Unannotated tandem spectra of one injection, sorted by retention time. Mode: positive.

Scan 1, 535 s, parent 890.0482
89.0605[3]; 133.0858[7]; 177.1115[3]; 183.1731[2]; 199.1692[40]; 200.1732[6]; 227.2011[49]; 228.2059[9]; 887.5507[4]; 890.0436[100]

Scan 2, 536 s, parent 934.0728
89.0608[2]; 131.0705[2]; 133.0858[4]; 155.1451[2]; 183.1758[2]; 199.1687[34]; 200.1737[7]; 227.2005[40]; 228.2049[7]; 255.2331[3]; 525.2858[2]; 603.5403[2]; 780.5536[2]; 846.5252[2]; 867.5289[7]; 868.0295[4]; 868.5279[4]; 869.0262[3]; 889.5466[3]; 911.5552[5]; 912.0419[3]; 931.0885[4]; 931.5630[4]; 932.0558[2]; 932.0897[2]; 934.0681[100]

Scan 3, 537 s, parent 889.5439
133.0856[4]; 199.1701[35]; 200.1726[5]; 227.2006[33]; 228.2034[7]; 867.5278[1]; 886.5319[2]; 887.0559[3]; 887.5469[3]; 888.0386[2]; 889.5427[100]

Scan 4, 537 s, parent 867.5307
133.0856[4]; 177.1113[2]; 184.0737[3]; 199.1692[37]; 200.1735[6]; 227.1998[38]; 228.2049[6]; 864.5188[2]; 865.0275[2]; 865.5242[3]; 866.0289[2]; 867.5281[100]

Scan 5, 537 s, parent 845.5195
89.0606[3]; 133.0857[5]; 177.1143[2]; 199.1691[37]; 200.1729[5]; 227.2005[40]; 228.2048[9]; 843.0271[3]; 843.5221[2]; 845.5137[100]

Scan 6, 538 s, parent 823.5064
89.0613[3]; 133.0857[4]; 177.1122[2]; 183.1734[2]; 184.0749[5]; 199.1688[36]; 200.1708[5]; 227.2007[45]; 228.2040[8]; 820.4885[3]; 821.0001[2]; 821.4996[3]; 823.5014[100]

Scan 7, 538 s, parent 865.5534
133.0855[10]; 155.1423[4]; 177.1127[4]; 199.1691[92]; 200.1722[12]; 227.2010[100]; 228.2051[20]; 255.2341[4]; 865.5468[7]

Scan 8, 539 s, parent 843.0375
89.0612[4]; 133.0866[11]; 184.0724[7]; 199.1693[78]; 200.1730[12]; 227.2003[100]; 228.2041[15]

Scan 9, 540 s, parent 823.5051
89.0608[3]; 133.0860[3]; 155.1422[2]; 183.1732[2]; 184.0738[2]; 199.1691[33]; 200.1735[4]; 227.2005[37]; 228.2036[6]; 820.4839[3]; 820.9996[2]; 821.4999[2]; 823.5014[100]

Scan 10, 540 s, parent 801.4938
133.0858[3]; 184.0736[77]; 185.0770[6]; 199.1692[36]; 200.1736[5]; 227.2009[37]; 228.2046[7]; 801.4902[100]

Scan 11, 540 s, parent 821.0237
89.0603[5]; 133.0858[13]; 177.1133[4]; 184.0745[8]; 199.1694[87]; 200.1717[12]; 227.2007[100]; 228.2040[18]; 821.0115[5]

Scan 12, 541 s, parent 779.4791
133.0861[5]; 146.9817[12]; 184.0732[80]; 199.1695[38]; 200.1736[5]; 227.2007[37]; 228.2022[9]; 575.5035[3]; 597.4860[10]; 598.4907[4]; 721.4822[11]; 722.4817[3]; 776.4668[3]; 779.4757[100]

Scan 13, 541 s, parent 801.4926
133.0868[2]; 184.0735[47]; 185.0766[4]; 199.1691[28]; 200.1722[4]; 227.2007[30]; 228.2055[5]; 801.4899[100]

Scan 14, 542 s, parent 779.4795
133.0856[3]; 146.9823[5]; 184.0732[43]; 199.1696[33]; 200.1723[4]; 227.2003[37]; 228.2039[5]; 387.2928[2]; 575.5002[3]; 597.4860[6]; 598.4902[2]; 721.4755[5]; 722.4824[2]; 776.4615[2]; 779.4771[100]

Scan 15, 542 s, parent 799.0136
133.0868[6]; 184.0733[100]; 199.1693[55]; 200.1740[6]; 227.2008[55]; 228.2039[11]

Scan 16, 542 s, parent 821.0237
89.0616[8]; 133.0845[10]; 171.1390[8]; 177.1102[5]; 184.0740[18]; 199.1696[86]; 200.1735[10]; 227.1997[100]; 228.2038[17]; 255.2336[11]; 437.2348[6]; 459.2910[5]; 525.2904[4]; 735.4480[4]; 735.9468[4]; 757.4671[6]; 764.6022[5]; 779.4750[6]; 780.4724[5]; 817.5223[5]

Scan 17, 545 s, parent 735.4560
89.0624[1]; 133.0866[3]; 155.0730[1]; 183.1765[2]; 184.0724[10]; 199.1692[23]; 200.1733[3]; 227.2004[26]; 228.2042[6]; 311.2966[2]; 331.1730[1]; 732.4410[2]; 732.9471[1]; 733.4443[1]; 735.4501[100]

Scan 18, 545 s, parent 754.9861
184.0733[100]; 185.0764[5]; 199.1694[9]; 227.2003[11]; 361.2736[14]

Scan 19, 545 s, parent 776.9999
133.0882[10]; 146.9817[21]; 155.0708[5]; 155.1431[7]; 164.0084[5]; 171.1378[7]; 177.1123[5]; 183.1732[8]; 184.0735[31]; 199.1692[90]; 200.1705[21]; 227.2003[100]; 228.2033[19]; 255.2330[15]; 307.2969[4]; 375.2001[4]; 387.2876[17]; 389.3083[6]; 437.2316[6]; 481.2617[5]; 575.5057[9]; 597.4876[18]; 598.4778[7]; 721.4799[22]; 731.4986[11]; 735.4504[5]; 774.5392[16]; 775.4945[5]

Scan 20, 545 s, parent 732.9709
133.0860[5]; 155.1450[5]; 177.1117[4]; 184.0729[97]; 199.1691[93]; 200.1743[9]; 227.2001[100]; 228.2040[14]; 255.2335[5]; 339.2900[4]; 730.5726[5]

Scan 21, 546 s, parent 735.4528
133.0852[2]; 155.1403[2]; 171.1371[1]; 183.1748[1]; 184.0738[11]; 199.1687[23]; 200.1736[3]; 227.2005[28]; 228.2032[4]; 243.1225[1]; 255.2304[3]; 732.4393[2]; 733.4448[1]; 735.4501[100]

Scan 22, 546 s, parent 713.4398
89.0607[2]; 133.0864[2]; 155.1404[1]; 171.1363[2]; 184.0726[5]; 199.1693[26]; 200.1745[3]; 227.2008[32]; 228.2015[7]; 255.2319[2]; 287.1443[2]; 311.2975[2]; 337.2753[5]; 713.4359[100]

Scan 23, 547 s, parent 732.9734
89.0611[5]; 133.0862[8]; 155.1451[5]; 184.0735[100]; 185.0770[7]; 199.1691[57]; 200.1712[9]; 227.2002[62]; 228.2040[12]; 255.2323[9]; 393.2102[5]; 437.2365[5]; 730.5732[9]

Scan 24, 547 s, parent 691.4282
133.0859[4]; 184.0746[4]; 199.1691[27]; 200.1709[4]; 227.1991[31]; 228.2046[5]; 255.2304[3]; 287.1439[2]; 311.2956[5]; 312.2996[1]; 688.4056[2]; 689.4432[2]; 689.9036[1]; 691.4261[100]

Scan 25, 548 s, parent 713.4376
89.0607[1]; 133.0854[3]; 155.1421[2]; 171.1389[2]; 184.0729[4]; 199.1691[22]; 200.1749[3]; 227.1998[28]; 228.2067[4]; 255.2333[2]; 337.2749[3]; 710.4309[2]; 710.9301[2]; 711.4302[2]; 713.4357[100]

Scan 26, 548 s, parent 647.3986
89.0588[1]; 99.0441[2]; 199.1683[2]; 227.2021[2]; 311.2947[27]; 312.2981[7]; 313.3011[1]; 647.3973[100]

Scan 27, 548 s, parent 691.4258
89.0602[2]; 95.0857[1]; 133.0856[3]; 171.1340[1]; 177.1141[2]; 184.0738[2]; 199.1682[26]; 200.1710[4]; 227.2005[25]; 228.2023[5]; 255.2264[2]; 311.2931[3]; 688.4159[2]; 689.3837[1]; 689.4279[2]; 691.4230[100]

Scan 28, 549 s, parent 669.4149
89.0597[3]; 199.0972[3]; 199.1698[29]; 200.1742[3]; 227.2001[30]; 228.2067[5]; 255.2348[3]; 311.2962[17]; 375.1974[2]; 622.0266[8]; 667.3903[3]; 669.4111[100]

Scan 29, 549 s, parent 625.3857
311.2947[7]; 477.9903[4]; 540.0059[12]; 558.0171[5]; 622.0286[100]; 623.0316[26]; 625.3845[25]

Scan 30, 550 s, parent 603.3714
133.0858[2]; 311.2953[27]; 312.3000[7]; 603.3715[100]

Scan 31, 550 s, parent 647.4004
177.1100[4]; 199.1665[19]; 227.2004[26]; 255.2287[6]; 311.2943[32]; 312.2995[7]; 313.3060[5]; 337.1038[8]; 647.3968[100]

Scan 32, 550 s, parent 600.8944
133.0860[6]; 311.2947[100]; 312.2973[21]

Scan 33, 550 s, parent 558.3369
89.0611[5]; 133.0886[6]; 171.1388[5]; 199.1679[9]; 227.2022[11]; 311.2934[100]; 312.2973[25]; 423.3481[7]; 558.3391[38]

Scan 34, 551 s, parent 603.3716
89.0566[1]; 311.2947[22]; 312.2982[5]; 423.3439[1]; 603.3720[100]

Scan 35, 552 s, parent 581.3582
311.2945[21]; 312.2979[5]; 581.3594[100]

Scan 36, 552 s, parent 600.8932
87.0439[5]; 89.0587[6]; 166.0896[5]; 227.2009[12]; 311.2945[100]; 312.2955[16]

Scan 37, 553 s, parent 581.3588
133.0881[2]; 311.2951[39]; 312.2985[7]; 391.1920[2]; 581.3588[100]

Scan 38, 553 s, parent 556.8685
89.0600[4]; 133.0864[5]; 311.2950[100]; 312.2985[24]

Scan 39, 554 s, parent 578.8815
89.0634[4]; 133.0835[7]; 144.0717[4]; 166.0886[6]; 177.1143[4]; 311.2944[100]; 312.2964[26]

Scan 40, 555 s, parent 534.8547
311.2948[100]; 312.2986[20]; 313.3051[5]

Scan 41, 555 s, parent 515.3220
311.2948[27]; 312.2979[6]; 512.3105[1]; 515.3190[100]

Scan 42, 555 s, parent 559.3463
311.2944[100]; 312.2992[19]; 333.1892[4]; 559.3464[40]

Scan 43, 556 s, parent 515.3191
89.0631[2]; 311.2951[33]; 312.2988[10]; 515.3198[100]

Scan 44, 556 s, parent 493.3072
311.2945[31]; 312.2998[9]; 490.2979[4]; 493.3070[100]

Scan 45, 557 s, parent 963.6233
133.0874[1]; 177.1123[1]; 199.1705[1]; 227.2012[5]; 228.2038[1]; 311.2945[6]; 312.2972[4]; 313.3040[1]; 959.6718[1]; 960.6806[1]; 961.6064[3]; 963.6234[100]

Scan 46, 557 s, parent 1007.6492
89.0615[6]; 133.0857[12]; 171.1380[10]; 177.1111[6]; 227.2006[100]; 228.2040[11]; 311.2944[34]; 312.3001[10]; 925.5654[8]; 926.0745[7]; 1007.6485[80]

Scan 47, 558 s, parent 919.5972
133.0861[1]; 227.2003[4]; 311.2942[4]; 312.2971[4]; 313.2999[1]; 917.5812[16]; 919.5963[100]

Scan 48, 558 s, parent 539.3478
282.2832[4]; 311.2955[35]; 312.2991[7]; 537.3322[19]; 537.8373[7]; 539.3473[100]

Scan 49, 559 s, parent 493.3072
120.0833[6]; 298.2559[18]; 311.2950[100]; 312.2980[25]; 493.3008[8]

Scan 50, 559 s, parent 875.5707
227.2009[3]; 311.2946[3]; 312.2997[3]; 313.3004[1]; 873.5552[17]; 875.5704[100]

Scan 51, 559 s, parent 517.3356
311.2949[31]; 312.2996[5]; 401.2260[14]; 402.2304[6]; 457.2820[6]; 479.2758[13]; 515.3253[10]; 515.8195[5]; 517.3353[100]

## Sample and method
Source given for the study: food metagenome
Acquired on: maXis
Preparation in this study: Standard ethanol extraction; C18 reversed-phase UHPLC; Bruker maXis Impact Q-TOF, positive polarity data-dependent MS/MS.
Method: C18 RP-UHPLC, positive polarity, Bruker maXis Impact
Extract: ethanol
Project: GFOP - Food - Plate5 meat
Keywords: Global FoodOmics, food, metabolome, meat, raw, microbiome
